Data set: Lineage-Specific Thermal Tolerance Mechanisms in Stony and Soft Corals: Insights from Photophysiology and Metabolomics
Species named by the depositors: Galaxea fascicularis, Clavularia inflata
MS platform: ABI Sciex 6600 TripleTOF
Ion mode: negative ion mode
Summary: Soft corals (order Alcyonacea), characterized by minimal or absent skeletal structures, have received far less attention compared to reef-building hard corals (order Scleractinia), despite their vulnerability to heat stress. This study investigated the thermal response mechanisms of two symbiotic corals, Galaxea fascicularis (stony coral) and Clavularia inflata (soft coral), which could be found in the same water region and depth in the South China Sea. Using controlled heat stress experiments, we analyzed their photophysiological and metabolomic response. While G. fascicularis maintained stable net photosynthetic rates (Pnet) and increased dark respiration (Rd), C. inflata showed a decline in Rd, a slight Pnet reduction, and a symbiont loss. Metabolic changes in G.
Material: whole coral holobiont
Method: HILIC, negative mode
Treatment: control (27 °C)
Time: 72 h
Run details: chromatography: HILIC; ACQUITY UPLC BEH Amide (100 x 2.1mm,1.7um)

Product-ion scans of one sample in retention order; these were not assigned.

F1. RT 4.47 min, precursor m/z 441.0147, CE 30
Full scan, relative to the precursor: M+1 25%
m/z	intensidad
217.006	1.00
201.027	0.28
201.017	0.06

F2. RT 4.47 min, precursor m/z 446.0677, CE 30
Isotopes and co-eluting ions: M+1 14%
m/z	intensidad
288.080	0.50
288.068	0.99
217.003	0.86
130.085	1.00

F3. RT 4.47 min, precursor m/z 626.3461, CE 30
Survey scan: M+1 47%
m/z	intensidad
626.347	1.00
582.321	0.10
500.006	0.06

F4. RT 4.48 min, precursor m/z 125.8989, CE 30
m/z	intensidad
41.999	1.00

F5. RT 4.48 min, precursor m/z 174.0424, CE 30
m/z	intensidad
87.010	1.00
61.988	0.34
43.022	0.14

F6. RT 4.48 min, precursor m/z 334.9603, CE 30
m/z	intensidad
274.952	0.67
274.932	1.00
232.928	0.31

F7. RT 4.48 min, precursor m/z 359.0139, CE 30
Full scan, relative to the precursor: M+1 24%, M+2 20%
m/z	intensidad
217.002	1.00
201.025	0.24
173.013	0.26
130.087	0.03
59.013	0.38

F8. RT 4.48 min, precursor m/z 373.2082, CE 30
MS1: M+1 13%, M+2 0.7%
m/z	intensidad
343.214	1.00
319.074	0.72
248.976	0.64
217.010	0.60
130.084	0.77
59.012	0.31

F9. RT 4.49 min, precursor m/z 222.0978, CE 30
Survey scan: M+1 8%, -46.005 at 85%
m/z	intensidad
59.014	1.00

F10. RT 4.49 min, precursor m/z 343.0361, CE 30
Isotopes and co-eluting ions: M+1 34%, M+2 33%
m/z	intensidad
201.025	1.00
157.034	0.18
130.086	0.03
59.014	0.65

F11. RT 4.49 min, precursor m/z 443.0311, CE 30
m/z	intensidad
301.022	1.00
159.012	0.53
59.016	0.16

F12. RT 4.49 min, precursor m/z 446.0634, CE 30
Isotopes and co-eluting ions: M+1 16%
m/z	intensidad
288.075	1.00
226.033	0.11
217.007	0.14
217.000	0.03
216.992	0.05
201.021	0.05
61.989	0.03

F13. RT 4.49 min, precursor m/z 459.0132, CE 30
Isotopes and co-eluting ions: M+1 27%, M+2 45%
m/z	intensidad
414.970	0.37
317.032	0.21
317.007	1.00
316.986	0.07
301.042	0.14
301.026	0.63
298.997	0.49
217.011	0.12
216.995	0.24
201.026	0.28
159.019	0.40
59.011	0.09

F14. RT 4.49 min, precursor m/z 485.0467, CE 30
m/z	intensidad
201.027	1.00

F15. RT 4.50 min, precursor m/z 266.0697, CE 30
m/z	intensidad
96.957	1.00

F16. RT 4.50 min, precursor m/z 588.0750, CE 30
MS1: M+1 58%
m/z	intensidad
446.043	0.87
430.087	0.43
375.000	1.00
288.079	0.88

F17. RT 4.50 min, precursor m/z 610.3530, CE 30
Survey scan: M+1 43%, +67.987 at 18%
m/z	intensidad
610.346	1.00
483.958	0.22
432.930	0.26

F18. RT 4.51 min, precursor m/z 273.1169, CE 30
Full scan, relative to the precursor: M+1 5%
m/z	intensidad
131.007	0.21
130.090	1.00
114.053	0.39
42.000	0.36

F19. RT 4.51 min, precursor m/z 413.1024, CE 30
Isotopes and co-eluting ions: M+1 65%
m/z	intensidad
383.207	0.26
369.211	0.06
229.113	0.13
129.068	0.13
114.055	0.03
61.988	1.00
59.012	0.27

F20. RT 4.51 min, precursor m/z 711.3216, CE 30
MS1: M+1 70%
m/z	intensidad
711.325	1.00
596.264	0.26
414.146	0.22

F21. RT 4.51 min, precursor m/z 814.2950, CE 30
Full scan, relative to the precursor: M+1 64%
m/z	intensidad
814.306	1.00
538.300	0.30

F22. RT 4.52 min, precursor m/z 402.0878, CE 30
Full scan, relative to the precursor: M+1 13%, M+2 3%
m/z	intensidad
384.022	0.17
357.987	0.21
342.000	0.12
242.014	0.07
184.055	0.15
61.988	1.00

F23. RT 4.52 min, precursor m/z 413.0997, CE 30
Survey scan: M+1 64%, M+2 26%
m/z	intensidad
129.067	0.29
72.993	0.11
61.989	1.00
59.014	0.04

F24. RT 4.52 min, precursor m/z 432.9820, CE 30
m/z	intensidad
414.966	0.11
414.913	0.42
396.950	0.31
372.960	1.00
370.922	0.40
328.924	0.38
274.995	0.34
256.991	0.08
256.982	0.25
61.988	0.20

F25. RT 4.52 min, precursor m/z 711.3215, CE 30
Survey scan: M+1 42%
m/z	intensidad
711.428	0.17
711.396	0.09
711.347	0.26
711.316	1.00

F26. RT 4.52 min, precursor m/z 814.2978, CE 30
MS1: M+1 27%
m/z	intensidad
538.289	1.00

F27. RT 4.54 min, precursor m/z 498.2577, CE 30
m/z	intensidad
454.277	0.04
454.232	1.00
372.963	0.11
130.091	0.06

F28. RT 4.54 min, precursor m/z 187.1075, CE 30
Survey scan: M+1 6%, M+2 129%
m/z	intensidad
73.041	1.00

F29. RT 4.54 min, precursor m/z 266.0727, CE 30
m/z	intensidad
96.962	1.00
79.954	0.20

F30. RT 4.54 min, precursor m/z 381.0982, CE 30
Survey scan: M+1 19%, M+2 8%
m/z	intensidad
302.968	0.31
276.054	0.29
260.973	0.50
260.953	1.00
149.104	0.22
147.097	0.32
59.013	0.20

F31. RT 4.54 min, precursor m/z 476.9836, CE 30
m/z	intensidad
334.960	1.00
319.003	0.24
217.003	0.20
59.014	0.21

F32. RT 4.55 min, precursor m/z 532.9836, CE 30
m/z	intensidad
390.915	0.17
374.991	1.00
217.003	0.63

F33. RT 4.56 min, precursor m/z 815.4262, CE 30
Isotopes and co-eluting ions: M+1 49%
m/z	intensidad
815.424	1.00
577.161	0.02
559.189	0.40
559.168	0.04
255.227	0.04

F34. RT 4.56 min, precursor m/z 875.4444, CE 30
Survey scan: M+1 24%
m/z	intensidad
815.421	1.00
653.379	0.04
577.207	0.05
559.183	0.16
397.122	0.02

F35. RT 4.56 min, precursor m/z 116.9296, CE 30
m/z	intensidad
99.925	1.00
59.015	0.03
56.982	0.04

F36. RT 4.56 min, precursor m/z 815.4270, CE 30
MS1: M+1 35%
m/z	intensidad
815.431	1.00
653.370	0.05
577.198	0.12
559.183	0.41
397.127	0.04
235.087	0.02

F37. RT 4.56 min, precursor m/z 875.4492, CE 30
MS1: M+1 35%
m/z	intensidad
815.503	0.03
815.429	1.00
577.189	0.04
559.185	0.08

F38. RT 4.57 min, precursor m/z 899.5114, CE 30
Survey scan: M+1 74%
m/z	intensidad
899.515	1.00
896.690	0.04
839.407	0.02
839.384	0.05
382.026	0.06

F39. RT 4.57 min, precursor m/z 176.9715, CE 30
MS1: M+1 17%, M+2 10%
m/z	intensidad
114.973	0.13
76.973	0.05
59.015	1.00

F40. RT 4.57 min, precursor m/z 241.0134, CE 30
m/z	intensidad
158.960	0.67
114.971	1.00
99.947	0.40
59.014	0.97
